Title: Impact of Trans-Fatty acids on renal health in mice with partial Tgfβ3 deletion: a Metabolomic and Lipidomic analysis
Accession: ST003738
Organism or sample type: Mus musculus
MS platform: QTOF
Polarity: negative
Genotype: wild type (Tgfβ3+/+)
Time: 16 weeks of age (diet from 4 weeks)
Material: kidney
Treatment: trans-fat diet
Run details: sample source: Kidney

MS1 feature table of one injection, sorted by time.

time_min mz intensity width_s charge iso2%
12.58 914.470 1.2e3 32 - -
12.58 947.506 9.0e2 25 - -
12.60 982.457 1.3e3 26 - -
12.60 608.039 1.2e3 283 - -
12.60 842.498 9.9e2 30 - -
12.60 1051.450 9.4e2 29 - -
12.60 108.989 8.8e2 44 - -
12.61 739.535 1.9e3 28 - -
12.61 847.490 1.2e3 33 - -
12.61 1028.462 1.2e3 26 - -
12.61 829.500 1.1e3 29 1 -
12.61 889.123 9.1e2 183 - -
12.61 806.530 9.0e2 32 - -
12.61 1050.444 8.9e2 33 - -
12.61 150.963 8.5e2 21 - -
12.63 867.518 2.5e3 22 - -
12.63 764.555 2.0e3 28 - -
12.63 946.507 1.8e3 24 - -
12.63 983.461 1.5e3 27 - -
12.63 1087.499 9.9e2 30 - -
12.63 916.479 9.9e2 28 - -
12.63 862.546 9.2e2 22 - -
12.63 814.107 9.0e2 154 1 60
12.63 863.538 8.5e2 28 - -
12.65 834.517 9.2e2 28 - -
12.66 123.005 9.6e2 38 - -
12.66 897.492 9.3e2 38 - -
12.66 832.526 8.5e2 25 - -
12.68 339.988 1.9e3 260 - -
12.70 682.057 1.4e3 157 - -
12.70 889.497 9.1e2 27 - -
12.75 843.517 3.2e3 19 1 -
12.76 370.003 2.1e3 256 - -
12.76 158.893 8.4e2 41 - -
12.78 244.973 1.0e3 59 - -
12.80 808.508 1.2e3 34 - -
12.81 712.492 2.9e3 37 1 -
12.83 130.944 1.3e3 150 - -
12.83 221.975 8.9e2 19 - -
12.85 385.981 3.1e3 259 - -
12.86 820.519 2.7e3 36 - -
12.88 807.505 2.2e3 33 - -
12.88 822.537 1.8e3 15 1 -
12.88 878.088 1.0e3 198 - -
12.88 292.983 1.0e3 64 - -
12.88 671.030 1.0e3 251 - -
12.91 352.859 1.4e3 28 - -
12.91 804.479 1.1e3 26 - -
12.91 128.933 8.6e2 66 - -
12.96 818.515 8.6e2 35 - -
12.96 256.952 8.5e2 39 - -
13.00 473.400 1.7e3 47 1 -
13.00 743.487 9.9e2 43 - -
13.01 977.521 1.0e3 12 - -
13.01 61.989 9.1e2 70 - -
13.03 796.521 1.9e3 38 1 -
13.05 162.839 9.4e2 74 - -
13.05 363.929 9.2e2 45 - -
13.05 800.134 8.9e2 67 - -
13.08 533.023 1.8e3 254 - -
13.08 352.860 1.3e3 45 - -
13.10 310.965 1.4e3 292 - -
13.10 176.952 8.9e2 31 - -
13.10 150.010 8.7e2 93 - -
13.15 316.948 1.5e3 68 - -
13.18 694.481 1.4e3 17 - -
13.18 810.523 1.0e3 45 1 -
13.18 321.212 8.5e2 105 - -
13.21 194.923 9.4e2 58 - -
13.21 297.901 8.8e2 16 - -
13.23 882.521 3.1e3 20 - -
13.23 255.942 1.1e3 227 - -
13.23 394.892 9.4e2 54 - -
13.25 895.082 1.3e3 127 1 -
13.25 832.545 1.2e3 45 - -
13.26 893.086 1.8e3 102 - -
13.26 854.495 1.5e3 26 - -
13.26 386.983 9.8e2 167 - -
13.26 901.505 8.3e2 19 - -
13.28 384.936 8.7e2 41 - -
13.28 94.919 8.7e2 99 - -
13.28 158.893 8.6e2 39 - -
13.28 768.498 8.4e2 19 - -
13.30 198.892 8.4e2 4 - -
13.31 688.492 2.9e3 25 - -
13.31 926.510 1.2e3 21 - -
13.31 160.842 1.1e3 69 - -
13.31 855.498 9.7e2 20 - -
13.33 898.559 2.2e3 25 1 27
13.33 134.895 1.0e3 15 - -
13.35 868.530 1.9e3 40 - -
13.36 877.542 1.3e3 8 - -
13.38 925.504 2.0e3 23 - -
13.38 146.958 1.0e3 10 - -
13.40 841.525 2.9e3 19 1 -
13.40 98.939 1.3e3 262 - -
13.40 327.957 8.8e2 21 - -
13.41 689.496 1.2e3 25 - -
13.43 652.475 2.0e3 11 1 -
13.43 668.451 8.7e2 8 - -
13.43 626.475 8.7e2 9 - -
13.45 661.369 2.0e3 12 1 64
13.45 942.546 1.5e3 27 1 -
13.45 895.595 1.3e3 11 1 -
13.45 806.541 1.2e3 14 1 -
13.45 749.414 1.1e3 9 - -
13.45 679.432 1.0e3 9 - -
13.45 233.861 9.8e2 79 - -
13.46 664.448 3.1e3 11 1 66
13.46 650.497 2.9e3 13 1 -
13.46 751.585 1.6e3 19 - -
13.48 841.564 1.5e3 15 - -
13.50 180.917 8.5e2 26 - -
13.51 874.150 1.4e3 116 - -
13.51 196.970 9.3e2 28 - -
13.53 784.549 1.5e3 26 - -
13.53 160.893 1.2e3 172 - -
13.55 892.085 2.6e3 103 - -
13.56 894.082 2.1e3 95 - -
13.56 875.150 1.0e3 122 - -
13.60 1112.730 9.5e2 9 - -
13.61 952.104 1.1e3 84 - -
13.61 1036.993 8.4e2 619 - -
13.65 256.935 1.1e3 31 - -
13.65 954.102 9.8e2 59 - -
13.66 990.029 2.7e3 13 2 -
13.66 607.041 1.6e3 261 - -
13.66 1013.529 1.4e3 18 - -
13.66 873.159 1.3e3 103 - -
13.66 255.942 9.0e2 20 - -
13.68 912.518 2.8e3 21 1 -
13.68 869.534 2.3e3 22 - -
13.68 761.569 2.2e3 25 - -
13.68 146.956 1.0e3 16 - -
13.68 444.021 8.6e2 254 - -
13.70 199.900 2.1e3 119 - -
13.70 953.496 1.1e3 26 - -
13.70 797.531 1.1e3 68 1 -
13.70 953.105 8.5e2 60 - -
13.71 140.900 9.7e2 234 - -
13.71 791.588 9.3e2 15 - -
13.73 907.431 1.4e3 14 1 -
13.73 1013.031 1.4e3 13 - -
13.73 243.890 1.3e3 23 - -
13.75 898.483 2.8e3 16 1 -
13.75 1024.933 1.3e3 341 - -
13.75 966.470 1.2e3 18 - -
13.75 129.868 1.2e3 26 - -
13.76 148.901 9.8e2 122 - -
13.76 812.482 9.2e2 13 - -
13.78 352.861 1.1e3 23 - -
13.78 906.110 1.1e3 120 - -
13.80 717.523 1.7e3 24 - -
13.80 1027.508 1.4e3 27 1 -
13.80 1048.498 1.3e3 31 1 -
13.81 1054.520 1.5e3 19 1 -
13.81 996.489 9.9e2 37 1 -
13.81 967.473 8.6e2 20 - -
13.81 907.522 8.5e2 11 - -
13.83 105.014 1.8e3 115 - -
13.83 888.123 1.2e3 192 - -
13.83 922.492 1.1e3 56 - -
13.85 980.510 2.3e3 45 1 -
13.85 253.919 1.9e3 72 - -
13.85 1088.923 1.7e3 506 - -
13.85 1000.942 1.7e3 280 - -
13.85 840.530 1.6e3 21 - -
13.85 943.474 1.2e3 24 - -
13.85 221.025 1.2e3 127 - -
13.86 952.423 1.9e3 15 1 -
13.86 869.460 1.7e3 15 - -
13.86 1010.457 1.1e3 19 - -
13.86 920.475 9.7e2 13 - -
13.88 836.480 1.8e3 15 1 -
13.88 936.454 1.6e3 16 1 -
13.88 903.548 1.3e3 36 - -
13.88 886.440 1.3e3 17 - -
13.88 1064.476 8.5e2 19 - -
13.90 838.433 1.3e3 18 1 -
13.90 915.456 9.3e2 9 - -
13.91 942.469 2.5e3 17 - -
13.91 868.464 2.1e3 16 - -
13.91 951.419 1.4e3 16 - -
13.91 852.489 8.6e2 22 - -
13.91 870.462 8.5e2 13 - -
13.93 875.486 3.2e3 20 1 -
13.93 937.609 1.6e3 11 1 -
13.93 225.006 1.1e3 33 - -
13.93 255.233 9.9e2 35 - -
13.93 997.421 8.8e2 8 - -
13.93 1001.043 8.6e2 8 - -
13.95 885.440 1.8e3 15 - -
13.95 1000.526 1.7e3 10 - -
13.95 1025.506 1.0e3 26 - -
13.96 907.530 1.5e3 26 1 -
13.96 123.005 1.1e3 105 - -
13.96 1020.410 8.9e2 15 - -
13.98 979.508 2.1e3 33 - -
13.98 854.528 1.7e3 24 - -
13.98 303.233 1.6e3 18 - -
